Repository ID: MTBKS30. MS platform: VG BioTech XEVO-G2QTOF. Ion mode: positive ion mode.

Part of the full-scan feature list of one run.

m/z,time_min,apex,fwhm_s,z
1418.392,2.66,4.2e2,2,-
323.051,2.66,3.7e2,1,-
243.142,2.67,9.1e2,1,-
736.155,2.67,8.2e2,3,-
164.043,2.67,4.9e2,3,1
708.182,2.67,8.0e2,3,-
726.223,2.67,6.7e2,3,-
1415.375,2.67,4.6e2,2,-
224.126,2.67,4.4e2,2,-
1418.418,2.67,4.8e2,1,-
763.115,2.67,3.8e2,2,1
1417.394,2.67,6.4e2,2,-
762.106,2.67,4.6e2,1,-
500.123,2.67,3.9e2,2,-
128.949,2.68,3.8e2,1,-
516.111,2.68,7.4e2,1,-
323.055,2.68,5.7e2,1,-
1417.362,2.68,5.1e2,2,-
223.133,2.68,5.4e2,1,-
691.180,2.68,3.5e2,1,-
518.145,2.68,6.0e2,1,-
224.129,2.68,3.7e2,1,-
724.213,2.68,4.9e2,2,1
804.123,2.69,3.9e2,1,1
736.174,2.69,3.4e2,1,-
518.126,2.69,4.7e2,1,-
723.166,2.69,4.3e2,2,-
499.140,2.69,4.1e2,1,-
803.166,2.69,3.7e2,2,-
706.170,2.69,7.6e2,3,-
223.132,2.69,4.7e2,1,-
804.143,2.69,4.4e2,1,-
747.156,2.69,3.5e2,1,1
705.203,2.70,3.9e2,1,-
341.072,2.70,6.5e2,1,-
165.052,2.70,3.9e2,2,-
147.048,2.70,3.5e2,1,-
341.061,2.71,5.7e2,1,-
110.020,2.71,5.8e2,5,-
356.104,2.71,4.9e2,1,-
111.020,2.71,3.5e2,2,-
449.186,2.71,3.6e2,2,1
803.146,2.71,6.3e2,1,-
169.051,2.71,4.7e2,1,1
128.951,2.71,4.3e2,3,-
708.186,2.72,5.4e2,1,-
736.160,2.72,4.0e2,1,-
706.172,2.72,4.0e2,1,-
726.224,2.72,4.8e2,1,-
147.043,2.72,8.1e2,2,-
165.055,2.72,5.7e2,1,-
341.067,2.72,5.4e2,1,-
711.228,2.72,4.1e2,1,-
130.970,2.72,3.7e2,2,-
692.173,2.72,4.6e2,2,-
518.137,2.72,5.5e2,1,-
705.181,2.72,4.9e2,1,-
808.137,2.72,4.9e2,1,-
356.107,2.72,4.0e2,1,-
747.150,2.73,5.9e2,1,-
198.147,2.73,5.2e2,1,-
705.163,2.73,9.2e2,2,-
660.166,2.73,4.5e2,1,-
402.581,2.73,5.1e2,1,-
169.049,2.74,5.2e2,2,1
518.144,2.74,6.8e2,1,-
803.134,2.74,1.0e3,2,-
708.192,2.74,6.1e2,1,-
198.153,2.74,4.0e2,1,-
735.659,2.74,3.8e2,1,-
726.207,2.74,4.4e2,1,-
307.168,2.74,9.0e2,1,-
747.143,2.74,6.5e2,2,-
808.127,2.75,7.4e2,2,-
804.128,2.75,3.5e2,1,-
692.161,2.75,4.3e2,2,-
447.119,2.75,4.1e2,1,1
708.181,2.75,6.7e2,1,-
726.238,2.75,6.4e2,2,-
736.160,2.75,6.3e2,2,-
402.575,2.75,9.8e2,2,2
809.112,2.75,5.0e2,1,-
711.197,2.76,1.0e3,2,-
726.228,2.76,9.8e2,1,-
762.107,2.76,9.4e2,3,-
448.201,2.76,5.7e2,2,-
747.159,2.76,8.8e2,1,-
736.664,2.76,4.8e2,1,-
382.056,2.76,3.8e2,1,-
728.219,2.76,3.4e2,1,-
1417.397,2.76,3.8e2,2,-
803.142,2.76,8.5e2,2,-
708.166,2.76,4.6e2,3,-
518.152,2.76,4.5e2,1,-
447.109,2.76,4.2e2,1,-
693.195,2.76,4.7e2,3,-
718.101,2.76,3.8e2,2,-
727.213,2.76,3.4e2,1,-
711.213,2.76,8.9e2,2,-
307.170,2.76,8.7e2,1,-
